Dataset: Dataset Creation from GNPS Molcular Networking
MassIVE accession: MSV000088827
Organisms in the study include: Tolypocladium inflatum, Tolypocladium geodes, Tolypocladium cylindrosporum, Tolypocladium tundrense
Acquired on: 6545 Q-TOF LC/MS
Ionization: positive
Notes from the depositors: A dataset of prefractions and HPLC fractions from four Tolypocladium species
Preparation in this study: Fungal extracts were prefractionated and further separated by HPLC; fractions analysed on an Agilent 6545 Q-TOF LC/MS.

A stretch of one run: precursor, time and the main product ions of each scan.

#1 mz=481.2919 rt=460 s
          Product m/z    relative abundance
===========================================
              54.9841                    41
              64.9763                    51
              84.0787                    91
             139.0370                   237
             203.0820                    53
             301.1397                    34
             302.1465                    31
             425.2106                   224
             463.2792                    84
             464.2820                     9
             481.2917                   999

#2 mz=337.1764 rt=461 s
          Product m/z    relative abundance
===========================================
              85.0643                   999
             153.1328                    44
             216.0646                   151
             293.2050                    55
             337.1780                   963

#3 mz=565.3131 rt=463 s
          Product m/z    relative abundance
===========================================
             299.2996                    56
             453.0147                    23
             487.2660                    99
             488.2476                   124
             535.5191                    38
             538.6968                   106
             549.4512                   101
             565.3115                   999

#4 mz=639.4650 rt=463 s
          Product m/z    relative abundance
===========================================
             199.1301                   151
             296.0830                    29
             621.4605                   115
             639.4666                   999

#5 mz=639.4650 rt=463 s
          Product m/z    relative abundance
===========================================
              90.9775                   661
             154.0865                   657
             241.1244                   310
             255.2281                   230
             315.1569                   257
             316.1688                   301
             325.1865                   374
             328.2258                   184
             365.2922                   318
             501.2620                   385
             509.3884                   509
             621.4589                   520
             622.4559                   228
             639.4645                   999

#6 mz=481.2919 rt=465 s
          Product m/z    relative abundance
===========================================
              72.0797                   461
              73.0649                   472
             171.0125                   248
             220.1340                   373
             221.0943                    76
             300.1329                   454
             463.2724                   458
             463.3315                    14
             464.2821                   259
             481.2888                   999

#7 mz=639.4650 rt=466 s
          Product m/z    relative abundance
===========================================
             230.0933                   177
             435.0320                   169
             470.7740                    75
             564.9935                    22
             639.4655                   999

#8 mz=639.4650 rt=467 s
          Product m/z    relative abundance
===========================================
              68.0508                   199
             160.1098                   999
             160.1697                    22
             171.1481                   607
             232.1359                    54
             251.0155                   352
             265.0204                   493
             297.1552                   138
             404.2629                   130

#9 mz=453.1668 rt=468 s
          Product m/z    relative abundance
===========================================
              86.0962                   760
              99.0432                   574
             125.1356                   130
             163.1490                   828
             165.0896                   405
             237.1611                   158
             313.2670                   144
             315.1374                   256
             340.1952                   242
             342.1021                   374
             367.1337                   351
             387.8660                   301
             409.2414                    63
             453.1643                   999

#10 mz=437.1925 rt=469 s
          Product m/z    relative abundance
===========================================
              64.9765                   407
              70.0637                   723
              71.0499                   999
             161.0999                   226
             172.0850                   154
             172.1219                   267
             181.1695                   141
             228.8871                   455
             236.1271                   251
             303.1167                   669
             312.7924                   574
             337.2272                   519
             372.7148                   372
             437.1895                   638

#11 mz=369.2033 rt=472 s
          Product m/z    relative abundance
===========================================
             161.1312                   474
             162.0662                   100
             217.0829                   178
             256.8477                   272
             305.2184                   269
             353.1794                    30
             369.2000                   999

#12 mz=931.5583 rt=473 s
          Product m/z    relative abundance
===========================================
             350.2062                   317
             367.2599                    87
             520.3134                    89
             634.3913                   117
             693.4370                   104
             694.4295                   116
             761.4573                   341
             762.4506                   104
             827.3757                   145
             846.5125                   231
             847.5168                    79
             888.5695                   112
             896.0241                    93
             931.5544                   999

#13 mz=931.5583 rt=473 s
          Product m/z    relative abundance
===========================================
              84.0796                    45
             140.0719                    44
             154.0853                    81
             197.1254                   167
             240.1375                    44
             350.2056                   999
             351.2092                   161
             367.1942                    85
             413.2564                    39
             520.3145                   110
             521.3129                    59
             608.3773                    79
             633.3970                    91
             693.4242                    50

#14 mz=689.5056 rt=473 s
          Product m/z    relative abundance
===========================================
              58.0641                    19
             133.0871                    12
             352.2523                    28
             381.2492                     8
             576.4948                    20
             578.4297                    15
             689.5061                   999

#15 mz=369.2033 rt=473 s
          Product m/z    relative abundance
===========================================
              87.0454                   120
             156.1484                    70
             186.9567                    31
             256.8518                    31
             321.1852                    48
             352.8255                    21
             354.2268                    58
             369.2023                   999

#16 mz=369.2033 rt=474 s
          Product m/z    relative abundance
===========================================
             136.0630                   999
             141.0730                    42
             203.8043                   874

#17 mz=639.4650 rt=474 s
          Product m/z    relative abundance
===========================================
             190.1183                   193
             190.1468                    34
             198.1350                   326
             232.1334                   116
             241.1162                    74
             321.2003                   179
             607.4525                   255
             622.4481                   154
             623.1157                    25
             639.4629                   999

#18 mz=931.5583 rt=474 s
          Product m/z    relative abundance
===========================================
              84.0786                   120
             198.1310                   120
             350.2032                   330
             356.1599                    71
             520.3210                   109
             521.3193                    77
             634.3916                   100
             693.4288                   106
             761.4549                    86
             762.4490                   103
             846.5062                   529
             847.5130                   159
             905.3250                    74
             931.5597                   999

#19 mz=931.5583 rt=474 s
          Product m/z    relative abundance
===========================================
              84.0802                   363
             127.0908                    72
             154.0851                   221
             155.0895                    57
             197.1298                    84
             239.1396                   163
             350.2070                   999
             351.2090                   188
             435.2570                    78
             470.0430                    51
             520.3163                   190
             521.3151                    87
             609.3765                    71
             694.4407                    61

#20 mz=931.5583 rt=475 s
          Product m/z    relative abundance
===========================================
              84.0806                   711
             113.0794                   121
             126.0907                   226
             154.0854                   999
             169.1313                   104
             197.1277                   205
             214.1226                    82
             239.1399                   357
             282.1783                   487
             299.2075                    83
             328.2007                    78
             350.2062                   763
             351.2089                   157
             435.2611                    87

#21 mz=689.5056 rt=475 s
          Product m/z    relative abundance
===========================================
             205.1069                    17
             560.2674                    29
             592.2811                    27
             601.3541                    13
             689.5051                   999

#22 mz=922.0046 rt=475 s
          Product m/z    relative abundance
===========================================
              87.0440                    88
             357.2064                    26
             443.1865                    63
             452.3293                    38
             642.8936                   101
             650.7133                    17
             922.0078                   999

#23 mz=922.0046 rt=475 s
          Product m/z    relative abundance
===========================================
             168.1077                   141
             177.9814                   293
             210.9168                   243
             319.9296                   235
             410.1961                   161
             413.9357                   371
             525.9486                   129
             545.9553                   155
             558.1125                   190
             567.4259                   156
             678.9660                   178
             789.9841                   273
             790.5237                   126
             922.0043                   999

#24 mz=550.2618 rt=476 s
          Product m/z    relative abundance
===========================================
              70.0638                   227
             141.0527                   117
             183.9740                    60
             323.9648                   112
             414.8110                    94
             449.1768                   310
             452.3272                    50
             486.5629                    40
             501.3152                   101
             515.2604                   108
             519.3233                   212
             550.2662                   999

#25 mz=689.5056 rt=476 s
          Product m/z    relative abundance
===========================================
             165.0886                    10
             330.8786                    16
             404.9493                    37
             509.6706                    53
             559.0107                    31
             565.4044                    59
             604.8975                    56
             607.5224                     9
             660.7366                    20
             684.3427                    32
             689.5068                   999

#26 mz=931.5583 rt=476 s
          Product m/z    relative abundance
===========================================
             350.2064                   273
             351.2106                   190
             412.2484                    50
             520.3064                    57
             633.3976                    76
             686.7008                    74
             761.4565                    73
             762.4576                   105
             846.5067                   281
             847.5124                   156
             848.5066                    83
             867.9539                    31
             892.9286                    35
             931.5575                   999

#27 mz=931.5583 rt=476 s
          Product m/z    relative abundance
===========================================
              84.0799                   125
             154.0845                   326
             197.1250                    99
             239.0816                    59
             239.1373                    75
             240.1431                    78
             350.2072                   999
             351.2104                   504
             435.2584                    67
             520.3083                   181
             634.4019                    55
             694.4269                    54
             779.4734                    63
             846.5100                    59

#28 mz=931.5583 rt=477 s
          Product m/z    relative abundance
===========================================
              84.0807                   999
             112.0746                   238
             126.0908                   146
             140.0715                    68
             154.0857                   639
             198.1305                    68
             239.1374                   124
             282.1798                   289
             350.2064                   484
             351.2109                   322
             353.2078                    36
             395.2642                    77
             435.2578                    52
             520.3132                    41

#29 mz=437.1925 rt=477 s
          Product m/z    relative abundance
===========================================
              95.0861                    94
             135.1159                   200
             205.1045                    80
             338.1245                   116
             395.1157                   109
             437.1895                   999

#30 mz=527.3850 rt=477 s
          Product m/z    relative abundance
===========================================
              67.0542                   131
             108.0915                    62
             123.1146                    66
             135.1155                   114
             161.1301                   129
             175.1227                   999
             176.1262                   255
             281.2414                   106
             353.2645                   252
             384.3490                    64
             431.2812                    63
             460.8665                    97
             510.2405                    54
             527.3771                   105

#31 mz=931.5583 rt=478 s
          Product m/z    relative abundance
===========================================
             154.0861                    79
             180.1010                   123
             350.2056                   419
             435.2576                   130
             520.3132                   211
             633.3963                   137
             634.4434                   123
             635.4026                   142
             761.4726                    67
             762.4591                   174
             763.4582                    64
             846.5010                   413
             847.5171                   153
             931.5566                   999

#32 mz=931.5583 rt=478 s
          Product m/z    relative abundance
===========================================
              84.0804                   283
             140.0691                   382
             197.1290                   104
             239.1353                   128
             282.1842                   158
             327.2006                   116
             350.2061                   999
             351.2094                   575
             435.2575                   291
             520.3065                   255
             521.3182                   257
             522.3174                   140
             761.4537                   162
             762.4489                   103

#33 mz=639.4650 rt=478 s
          Product m/z    relative abundance
===========================================
             202.0395                    90
             232.1323                   115
             274.1454                    48
             421.2626                    10
             478.2929                    48
             509.4004                    35
             530.2856                   118
             620.0523                    24
             639.4637                   999

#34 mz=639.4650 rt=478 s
          Product m/z    relative abundance
===========================================
              81.0674                   203
             185.0919                    88
             194.0918                   325
             315.1623                   281
             316.1689                    78
             356.1734                   171
             393.0987                    95
             441.2614                   161
             509.3535                   187
             509.3912                   444
             604.4420                   103
             621.4523                   111
             622.4485                   158
             639.4629                   999

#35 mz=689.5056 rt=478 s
          Product m/z    relative abundance
===========================================
             133.0870                    93
             185.1632                    52
             295.6885                    62
             300.1999                    77
             392.2794                    55
             545.8765                    70
             612.8703                    25
             673.3697                   109
             689.5062                   999

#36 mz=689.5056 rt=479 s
          Product m/z    relative abundance
===========================================
              62.9814                   117
              84.0803                   999
              86.0951                   102
             125.1054                   339
             169.1315                   250
             172.1355                    97
             197.1285                   107
             234.1951                   228
             253.1739                   126
             268.1628                   376
             269.1687                    96
             346.7097                   234
             504.3742                    96
             578.4404                    95

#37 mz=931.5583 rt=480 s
          Product m/z    relative abundance
===========================================
             350.2031                   208
             520.3137                   164
             633.4053                   176
             634.3975                   239
             761.4536                   127
             762.4607                   283
             774.3278                   124
             799.9486                   199
             846.5040                   338
             847.5031                   192
             848.9147                    53
             893.6609                   103
             911.3386                    59
             931.5554                   999

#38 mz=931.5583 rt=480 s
          Product m/z    relative abundance
===========================================
             140.0677                    82
             154.0846                   239
             239.1375                   168
             282.1793                    61
             350.2065                   999
             351.2087                   339
             352.2110                    66
             435.2596                   249
             437.2621                    96
             520.3116                   287
             523.3278                    96
             582.2075                    98
             633.3975                   147
             693.4237                   159

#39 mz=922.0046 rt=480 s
          Product m/z    relative abundance
===========================================
             177.9853                    47
             220.2548                    31
             337.8484                   244
             339.1984                    78
             575.5039                    24
             812.3424                    44
             838.9093                    35
             917.8506                    51
             918.6227                    56
             922.0048                   999

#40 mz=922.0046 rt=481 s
          Product m/z    relative abundance
===========================================
              89.0583                    51
             125.0972                    76
             513.8494                    31
             551.2344                    17
             583.9696                    30
             753.0668                    17
             790.9715                    30
             812.4800                    44
             844.9403                    29
             915.0706                    41
             922.0118                   999

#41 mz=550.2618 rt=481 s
          Product m/z    relative abundance
===========================================
              58.0665                   999
             210.1141                   116
             210.1905                   313
             300.2234                   373
             336.1553                   178
             375.2010                   338
             387.2097                   715
             393.6915                   126
             462.2475                   124
             463.2390                   409
             469.1335                   181
             488.2240                   258
             522.2649                   255
             550.2640                   823

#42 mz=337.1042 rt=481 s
          Product m/z    relative abundance
===========================================
              72.0798                   106
             125.0933                    86
             179.0623                    93
             180.9179                    26
             224.1452                    52
             275.1214                    49
             319.2349                     8
             337.1031                   999

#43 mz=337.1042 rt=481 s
          Product m/z    relative abundance
===========================================
              56.9664                   816
              81.0027                   113
              98.0574                   999
             146.0741                   395
             152.0854                   338
             237.1615                   156
             298.0655                   547

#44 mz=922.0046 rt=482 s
          Product m/z    relative abundance
===========================================
              86.0962                   242
             513.7706                    34
             787.3506                    72
             811.7378                    48
             844.4349                    95
             922.0071                   999

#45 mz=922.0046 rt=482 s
          Product m/z    relative abundance
===========================================
             136.0827                   141
             160.0824                   125
             722.4395                   110
             789.9998                    82
             790.4340                    23
             922.0083                   999

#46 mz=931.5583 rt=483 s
          Product m/z    relative abundance
===========================================
             350.2096                   377
             351.2059                   107
             520.3152                   105
             521.1538                    49
             521.3120                   178
             608.4129                   122
             633.3948                   451
             635.4243                    58
             846.4980                   387
             847.3765                    67
             847.5012                   440
             848.5096                   123
             888.8404                   236
             931.5635                   999

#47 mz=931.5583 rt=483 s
          Product m/z    relative abundance
===========================================
              84.0813                   321
             112.0739                   337
             282.1806                   228
             350.2086                   999
             351.2090                   410
             352.2127                   212
             466.2934                   192
             520.3172                   197
             608.3715                   185
             633.3956                   207
             693.4222                   297
             708.8669                   184
             761.4503                   161
             846.5020                   206

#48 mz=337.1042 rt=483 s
          Product m/z    relative abundance
===========================================
             147.1151                    47
             254.9062                    25
             337.1028                   999

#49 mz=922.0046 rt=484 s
          Product m/z    relative abundance
===========================================
             712.4949                   122
             846.2242                   345
             846.3431                    29
             853.9644                    43
             879.2314                    58
             907.0004                    38
             922.0066                   999

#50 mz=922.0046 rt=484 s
          Product m/z    relative abundance
===========================================
              84.0786                   237
             227.1081                   132
             321.9240                   171
             453.9430                   105
             553.2950                    56
             677.9768                    96
             791.9969                    19
             922.0095                   999

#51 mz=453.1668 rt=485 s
          Product m/z    relative abundance
===========================================
             195.1194                    47
             229.0083                    37
             263.2909                    83
             285.1521                    66
             347.2952                   267
             349.1694                   129
             352.9463                   263
             352.9900                    19
             392.2729                   142
             396.3036                   205
             437.2298                    44
             438.2713                   265
             453.1702                   999

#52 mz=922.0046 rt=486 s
          Product m/z    relative abundance
===========================================
             103.0396                    41
             177.1096                    13
             195.0610                   107
             379.1796                    87
             565.9471                   135
             656.9860                    76
             677.9664                    82
             758.9239                    47
             791.9930                    41
             877.9180                    72
             917.8789                   179
             922.0060                   999

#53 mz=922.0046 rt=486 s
          Product m/z    relative abundance
===========================================
              58.9613                    60
              61.9781                    91
             154.0848                   173
             194.1549                   149
             229.9240                    77
             361.9468                   122
             565.9567                   402
             565.9865                   133
             677.9791                   141
             678.9812                    57
             789.9846                   249
             790.9893                   264
             907.0422                    67
             922.0097                   999

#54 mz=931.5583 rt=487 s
          Product m/z    relative abundance
===========================================
              84.0782                    73
             154.0891                   239
             350.2066                   146
             634.3940                   116
             693.4274                    81
             761.4633                   163
             762.4501                   288
             815.8116                    72
             846.5021                   158
             847.5006                    85
             849.5109                    75
             877.3972                    84
             887.6559                    83
             931.5611                   999

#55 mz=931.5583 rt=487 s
          Product m/z    relative abundance
===========================================
              84.0810                   193
             154.0847                   159
             197.1247                   100
             292.8753                    67
             350.2065                   999
             351.2076                   123
             384.2230                    71
             435.2623                   116
             520.3109                   109
             521.3134                    96
             552.3543                    59
             634.3926                   105
             693.4233                    69
             847.5100                    75

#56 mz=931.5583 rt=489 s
          Product m/z    relative abundance
===========================================
             169.1295                    37
             350.2082                   276
             520.3082                    60
             582.3596                    36
             583.3579                    97
             633.3920                   176
             634.3956                    37
             693.4295                    35
             761.4553                    42
             762.4537                    94
             767.4423                    59
             846.5000                   206
             847.5083                    64
             931.5592                   999

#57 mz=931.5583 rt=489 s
          Product m/z    relative abundance
===========================================
              84.0800                   197
             154.0847                   354
             185.1261                    68
             282.1824                    73
             283.1811                    43
             350.2057                   999
             351.2074                   180
             352.2117                    51
             412.2607                    43
             435.2598                    85
             520.3104                   228
             521.3173                   102
             609.3766                    44
             846.5073                    39

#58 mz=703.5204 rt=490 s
          Product m/z    relative abundance
===========================================
             125.1045                    17
             181.8254                    20
             361.2012                    22
             558.1464                     7
             703.5204                   999

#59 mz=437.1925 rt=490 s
          Product m/z    relative abundance
===========================================
              55.0717                   267
              94.0723                   409
             120.0798                   999
             159.1159                    50
             177.0380                   547
             179.9509                   420
             211.1225                   727

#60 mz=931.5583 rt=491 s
          Product m/z    relative abundance
===========================================
              58.0653                    93
             154.0881                    45
             283.1859                    70
             350.2049                   279
             520.3106                   144
             633.3926                   128
             693.4329                    52
             761.4575                   332
             762.4586                    80
             846.5054                   365
             847.5038                    56
             849.5225                    67
             917.4758                   114
             931.5586                   999
